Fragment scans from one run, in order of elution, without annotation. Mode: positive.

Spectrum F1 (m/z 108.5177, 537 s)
"87.0041","100";"96.0118","71";"97.0081","43";"98.0146","71"

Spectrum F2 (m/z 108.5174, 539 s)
"87.0020","49";"88.0230","40";"96.0082","100";"97.0093","38";"98.0141","60"

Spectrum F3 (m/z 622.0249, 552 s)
"124.0001","9";"227.9329","9";"274.9374","9";"354.9391","10";"393.2253","10";"532.1702","10";"559.3333","9";"578.2437","10";"584.3721","13";"622.0290","100"

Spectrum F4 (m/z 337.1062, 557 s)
"139.1494","9";"151.0996","12";"183.1356","9";"215.9057","8";"233.0286","10";"245.8865","8";"271.9314","8";"311.2072","10";"335.2062","6";"337.1075","100"

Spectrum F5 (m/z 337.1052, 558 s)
"154.0786","12";"171.9334","16";"188.0326","13";"220.8789","11";"289.8839","10";"292.8985","13";"297.1823","13";"316.8648","16";"335.2159","10";"337.1051","100"

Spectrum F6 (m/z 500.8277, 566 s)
"235.1936","2";"317.2094","3";"324.7043","3";"329.6850","3";"330.1714","3";"345.2346","4";"393.2807","3";"401.7657","4";"497.5752","3";"500.8288","100"

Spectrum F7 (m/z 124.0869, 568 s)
"99.9475","4";"124.0860","100"

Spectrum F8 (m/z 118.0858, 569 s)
"76.9336","11";"118.0866","100"

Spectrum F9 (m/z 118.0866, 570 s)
"94.9421","4";"118.0853","100"

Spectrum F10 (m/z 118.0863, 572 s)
"94.9445","7";"118.0866","100"

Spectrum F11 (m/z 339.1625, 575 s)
"150.9754","5";"173.8617","5";"187.0102","5";"189.0079","10";"291.0118","5";"337.0454","8";"337.1050","100";"337.1669","30";"337.2058","26";"339.1603","18"

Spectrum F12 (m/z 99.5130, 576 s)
"88.0068","66";"96.0093","36";"97.0098","100"

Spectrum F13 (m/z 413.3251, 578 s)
"236.0852","8";"297.8699","10";"308.6784","13";"310.8125","8";"330.0594","8";"362.0457","9";"362.7884","8";"389.9946","8";"402.2806","10";"413.3242","100"

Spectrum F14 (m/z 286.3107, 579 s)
"147.0749","9";"161.1324","8";"192.8705","16";"200.0484","10";"211.0941","10";"212.9045","9";"213.0548","8";"243.1243","8";"246.8914","14";"286.3116","100"

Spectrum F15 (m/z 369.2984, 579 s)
"138.1028","12";"183.0449","15";"228.0905","9";"249.0917","11";"318.1725","15";"324.3253","9";"342.1251","11";"349.0101","9";"361.8581","11";"369.3011","100"

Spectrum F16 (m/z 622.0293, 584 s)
"168.0046","9";"274.9282","12";"290.9449","11";"365.2140","11";"477.9997","15";"540.0047","13";"576.2607","10";"579.6413","10";"619.4291","11";"622.0299","100"

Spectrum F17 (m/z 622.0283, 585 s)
"135.0791","10";"189.1778","8";"247.9324","18";"269.9361","13";"287.9581","8";"393.9655","16";"528.8967","8";"548.8793","12";"558.0134","12";"622.0299","100"

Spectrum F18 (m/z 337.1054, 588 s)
"162.9052","3";"180.9184","4";"246.0711","4";"265.2570","5";"289.0214","4";"308.1738","4";"308.8995","4";"335.1683","4";"335.2970","3";"337.1051","100"

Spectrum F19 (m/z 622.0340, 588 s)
"85.1041","8";"247.9384","9";"297.0468","8";"307.9521","11";"393.9756","12";"467.7079","9";"477.9753","11";"499.0464","8";"601.9054","8";"622.0259","100"

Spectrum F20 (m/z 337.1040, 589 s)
"99.9887","8";"108.0562","10";"184.9954","10";"212.8457","7";"256.0195","6";"280.2044","8";"287.1119","12";"309.8859","7";"331.8614","6";"337.1043","100"

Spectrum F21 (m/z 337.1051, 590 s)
"103.0755","6";"120.9826","6";"127.9360","7";"143.0050","7";"147.1166","6";"149.0162","6";"181.0122","10";"199.9105","8";"267.0977","6";"337.1071","100"

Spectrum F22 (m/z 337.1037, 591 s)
"131.0015","14";"133.9723","8";"148.1302","13";"190.0097","14";"215.1154","8";"299.1689","8";"299.1912","11";"322.2718","10";"335.2797","16";"337.1056","100"

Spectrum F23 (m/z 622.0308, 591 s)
"204.9657","8";"225.0777","8";"277.2273","7";"331.9519","11";"336.9610","8";"413.9748","10";"432.7119","10";"543.7224","8";"580.7209","8";"622.0294","100"

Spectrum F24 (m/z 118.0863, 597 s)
"94.9419","12";"118.0858","100"

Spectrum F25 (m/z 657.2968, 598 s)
"581.2366","67";"582.2523","30";"611.2576","74";"613.3036","55";"637.3051","88";"638.3005","44";"639.3138","35";"653.3988","32";"654.3945","76";"657.2975","100"

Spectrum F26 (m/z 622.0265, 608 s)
"90.0433","6";"331.9454","8";"372.1032","6";"393.9872","7";"415.9882","8";"454.7776","6";"475.9201","6";"515.8425","6";"540.0114","10";"622.0287","100"

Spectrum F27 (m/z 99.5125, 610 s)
"78.9962","20";"88.0209","19";"90.9475","12";"97.0090","100"

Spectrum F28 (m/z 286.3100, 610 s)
"192.9089","10";"210.8837","10";"228.8942","16";"238.8761","15";"238.9062","13";"251.9089","11";"253.9004","11";"261.8905","15";"279.9075","23";"286.3123","100"

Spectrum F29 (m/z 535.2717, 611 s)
"225.0437","16";"285.0134","14";"299.0638","27";"355.0686","38";"356.0738","10";"371.0988","13";"408.2424","8";"435.2633","11";"447.2202","14";"535.2712","100"

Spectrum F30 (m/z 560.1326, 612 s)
"223.0596","7";"225.0624","7";"227.0362","8";"299.0601","8";"302.0671","5";"358.0620","9";"372.1049","13";"374.1036","13";"376.0748","7";"560.1321","100"

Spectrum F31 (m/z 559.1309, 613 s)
"223.0633","12";"225.0406","7";"225.0602","7";"301.0603","7";"357.0655","10";"371.0964","7";"372.1039","6";"373.0965","20";"374.0999","6";"559.1313","100"

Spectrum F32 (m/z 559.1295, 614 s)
"223.0668","6";"225.0456","9";"227.0314","9";"298.0846","6";"301.0610","14";"301.6799","7";"357.0647","15";"373.1070","23";"374.1049","10";"559.1285","100"

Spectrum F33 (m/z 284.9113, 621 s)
"97.0991","85";"220.8544","72";"231.9015","87";"251.9058","74";"253.0721","87";"261.8800","67";"266.9057","74";"279.9080","74";"283.1072","77";"283.2886","100"

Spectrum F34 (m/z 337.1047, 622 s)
"81.0760","11";"83.0866","7";"133.9234","6";"172.8649","5";"172.9533","9";"290.8350","6";"310.8501","6";"325.9282","6";"332.1926","9";"337.1083","100"

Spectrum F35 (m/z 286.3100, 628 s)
"116.9706","10";"233.8936","15";"238.8845","18";"243.8894","11";"248.9036","11";"261.8930","22";"263.8947","16";"279.9156","23";"281.8933","14";"286.3078","100"

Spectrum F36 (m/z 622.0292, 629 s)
"245.9314","7";"281.1142","6";"287.1049","7";"369.9159","7";"448.6765","8";"475.9900","11";"540.0027","19";"556.9199","8";"558.0220","9";"622.0303","100"

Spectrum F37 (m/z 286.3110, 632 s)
"200.8975","12";"211.8814","14";"226.1250","14";"230.8661","12";"261.8949","19";"262.8928","13";"263.8881","16";"279.9054","30";"281.9035","23";"286.3116","100"

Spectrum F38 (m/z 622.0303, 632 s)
"184.8844","9";"193.1027","10";"219.0286","9";"294.2195","8";"313.9377","10";"393.9702","8";"577.3097","11";"591.2539","12";"604.5492","10";"622.0331","100"

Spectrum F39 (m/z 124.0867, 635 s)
"116.9727","4";"124.0876","100"

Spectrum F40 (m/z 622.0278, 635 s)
"184.8840","12";"185.9519","10";"193.8237","11";"267.9449","9";"386.8358","11";"407.7262","8";"553.8856","10";"579.0997","12";"619.4619","8";"622.0302","100"

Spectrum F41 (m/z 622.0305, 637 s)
"206.1984","12";"288.9458","14";"294.2995","13";"351.9671","16";"414.9431","9";"464.2177","9";"528.0768","11";"583.6271","9";"586.6548","10";"622.0264","100"

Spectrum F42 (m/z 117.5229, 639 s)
"76.9341","47";"85.9474","100";"94.9425","57"

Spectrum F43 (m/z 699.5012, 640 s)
"102.9565","8";"149.1377","12";"187.1540","8";"239.2415","14";"313.2772","19";"335.2540","18";"573.3788","9";"573.4882","100";"574.4919","28";"575.5159","23"

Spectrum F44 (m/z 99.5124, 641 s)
"79.0168","31";"87.9871","38";"88.0046","100";"88.0247","29";"92.9470","30";"97.0090","80"

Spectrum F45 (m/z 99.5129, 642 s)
"85.5228","20";"88.0038","55";"90.5062","35";"96.5119","32";"97.0107","100";"97.5093","28";"99.5165","60"

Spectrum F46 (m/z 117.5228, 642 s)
"75.9356","100"

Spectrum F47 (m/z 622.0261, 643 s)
"115.9669","10";"184.8874","12";"221.1399","12";"373.9736","11";"437.7199","11";"449.8634","10";"478.8225","10";"539.9960","11";"591.1735","10";"622.0303","100"

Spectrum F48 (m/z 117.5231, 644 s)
"94.9355","100"

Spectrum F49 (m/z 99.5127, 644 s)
"97.0086","100";"97.0286","18";"98.0075","12"

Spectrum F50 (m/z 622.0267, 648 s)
"230.0424","11";"327.9859","11";"328.9749","11";"330.0774","12";"331.9524","10";"345.0948","27";"448.7055","12";"540.0151","10";"541.0070","11";"622.0253","100"

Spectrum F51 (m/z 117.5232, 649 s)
"76.9126","57";"94.9436","60";"102.9479","49";"113.0237","80";"115.9655","100"

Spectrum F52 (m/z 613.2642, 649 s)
"156.0947","13";"176.9020","7";"190.8746","7";"368.1978","8";"425.2051","17";"451.2107","7";"526.2601","12";"527.2894","10";"553.2505","33";"613.2695","100"

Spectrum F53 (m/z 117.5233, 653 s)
"94.9429","44";"102.9399","100"

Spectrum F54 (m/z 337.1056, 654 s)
"222.9935","8";"224.9755","9";"226.2215","8";"227.2190","8";"236.9822","14";"270.9813","7";"300.8056","7";"334.8649","7";"335.2130","7";"337.1066","100"

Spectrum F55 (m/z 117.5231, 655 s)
"76.9332","100";"85.9463","49";"94.9433","60";"112.9534","54"

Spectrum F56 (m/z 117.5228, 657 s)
"76.9331","100"

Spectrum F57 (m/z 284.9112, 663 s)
"102.0638","24";"159.9109","30";"220.8664","26";"233.9105","66";"243.8811","36";"246.9070","30";"261.8930","100";"277.9079","25";"280.9014","41";"283.2653","39"

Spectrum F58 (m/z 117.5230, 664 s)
"76.9303","100";"94.9440","90"

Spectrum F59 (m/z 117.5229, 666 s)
"76.9324","100";"93.9451","40";"94.9458","74";"103.9467","40";"107.0151","51"

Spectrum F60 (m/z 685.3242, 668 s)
"509.2633","11";"525.2870","19";"611.2843","17";"612.2937","27";"639.2781","43";"640.2802","20";"641.2808","13";"641.3323","40";"642.3309","15";"685.3239","100"

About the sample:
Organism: Citrus sinensis
Acquired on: maXis 4G
Preparation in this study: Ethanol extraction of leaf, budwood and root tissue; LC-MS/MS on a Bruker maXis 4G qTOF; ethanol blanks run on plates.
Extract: ethanol
Genotype: rootstock Swingle
Strain: Valencia scion
Disease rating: 2.5
Setting: orchard grove
Material: Budwood
Dataset: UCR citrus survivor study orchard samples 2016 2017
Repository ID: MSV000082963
